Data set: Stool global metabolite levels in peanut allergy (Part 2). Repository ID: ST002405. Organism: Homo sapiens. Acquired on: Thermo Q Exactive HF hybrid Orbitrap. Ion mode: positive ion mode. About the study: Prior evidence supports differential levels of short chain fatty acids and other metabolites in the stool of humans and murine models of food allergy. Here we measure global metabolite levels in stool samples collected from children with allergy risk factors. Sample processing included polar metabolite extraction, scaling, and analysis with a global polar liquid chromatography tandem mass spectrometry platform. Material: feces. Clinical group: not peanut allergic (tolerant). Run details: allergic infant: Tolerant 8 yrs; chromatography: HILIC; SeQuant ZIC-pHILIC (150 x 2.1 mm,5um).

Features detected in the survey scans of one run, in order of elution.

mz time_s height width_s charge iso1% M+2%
209.1026 404 1.0e5 9 - - -
175.1082 404 1.0e5 12 - - -
289.2108 405 2.6e5 23 - - -
189.1317 405 2.5e5 18 - - -
219.1347 405 2.4e5 10 - - -
245.1145 405 2.2e5 33 - - -
321.1544 405 2.0e5 25 - - -
165.0585 405 1.7e5 21 - - -
252.1430 405 1.6e5 28 - - -
162.1129 405 1.6e5 22 - - -
129.0665 405 1.5e5 16 - - -
214.1186 405 1.5e5 10 - - -
142.0503 405 1.1e5 20 - - -
284.1327 405 1.1e5 26 - - -
247.1669 405 1.0e5 9 - - -
240.1342 405 1.0e5 20 - - -
110.0605 406 4.1e5 19 - - -
185.1110 406 2.7e5 16 - - -
289.2135 406 2.7e5 19 - - -
247.1089 406 2.7e5 17 - - -
231.0851 406 2.7e5 12 - - -
281.1485 406 2.4e5 27 - - -
281.1507 406 2.4e5 20 - - -
213.0877 406 2.3e5 16 - - -
207.1059 406 2.2e5 18 - - -
231.1344 406 2.2e5 59 - - -
163.1082 406 1.6e5 15 - - -
473.2373 406 1.2e5 23 - - -
158.1179 408 3.0e5 34 - - -
95.0608 408 1.7e5 18 - - -
199.1078 408 1.5e5 26 - - -
218.1387 409 1.4e5 24 - - -
217.0828 409 1.3e5 13 - - -
216.1346 410 6.5e5 22 - - -
204.1596 410 3.6e5 21 - - -
247.1066 410 2.8e5 9 - - -
100.1126 410 2.6e5 13 - - -
256.1285 410 1.9e5 35 - - -
167.1070 410 1.8e5 20 - - -
184.1088 410 1.3e5 8 - - -
214.1192 410 1.2e5 8 - - -
379.1730 410 1.2e5 20 - - -
271.1387 410 1.1e5 14 - - -
149.0810 410 1.1e5 17 - - -
130.0502 410 1.0e5 25 - - -
238.0706 410 1.0e5 20 - - -
249.1233 410 1.0e5 19 - - -
201.0753 410 1.0e5 20 - - -
204.1063 410 1.0e5 23 - - -
208.0640 411 2.9e5 34 - - -
258.1527 411 2.1e5 19 - - -
204.1602 411 2.1e5 16 - - -
319.1931 411 1.5e5 25 - - -
239.1018 411 1.4e5 69 - - -
284.1232 411 1.2e5 36 - - -
234.0762 411 1.2e5 13 - - -
335.1609 411 1.1e5 17 - - -
144.0704 413 6.8e5 8 - - -
245.1490 413 6.5e5 22 - - -
141.0352 413 4.6e5 21 - - -
241.1192 413 2.1e5 36 - - -
163.0798 413 1.6e5 16 - - -
228.1240 413 1.6e5 15 - - -
342.1566 413 1.4e5 22 - - -
144.5133 413 1.3e5 16 - - -
289.1383 413 1.2e5 12 - - -
213.1237 413 1.2e5 21 - - -
265.1196 413 1.2e5 10 - - -
304.1405 413 1.2e5 70 - - -
229.0689 413 1.1e5 49 - - -
249.1245 413 1.0e5 8 - - -
245.1504 414 6.4e5 17 - - -
141.0958 414 5.1e5 9 - - -
145.0992 414 3.4e5 20 - - -
214.0384 414 1.5e5 13 - - -
359.2643 414 1.3e5 13 - - -
209.1285 414 1.3e5 24 - - -
285.1455 414 1.2e5 14 - - -
144.1199 414 1.2e5 14 - - -
252.1071 414 1.1e5 44 - - -
144.0394 414 1.0e5 9 - - -
144.9825 415 5.7e5 95 - - -
258.1537 415 2.1e5 33 - - -
207.1060 415 1.8e5 17 - - -
179.0817 415 1.7e5 33 - - -
139.0181 415 1.7e5 25 - - -
210.0760 415 1.4e5 36 - - -
226.1292 415 1.4e5 12 - - -
185.1113 415 1.3e5 10 - - -
287.1612 415 1.2e5 25 - - -
243.1213 415 1.1e5 7 - - -
301.1649 415 1.1e5 18 - - -
197.0924 416 4.7e5 10 - - -
236.1137 416 4.1e5 35 - - -
280.1378 416 3.3e5 30 - - -
226.1070 416 2.6e5 37 - - -
183.0657 416 2.1e5 26 - - -
229.1194 416 1.9e5 31 - - -
297.1459 416 1.8e5 35 - - -
198.0760 416 1.8e5 35 - - -
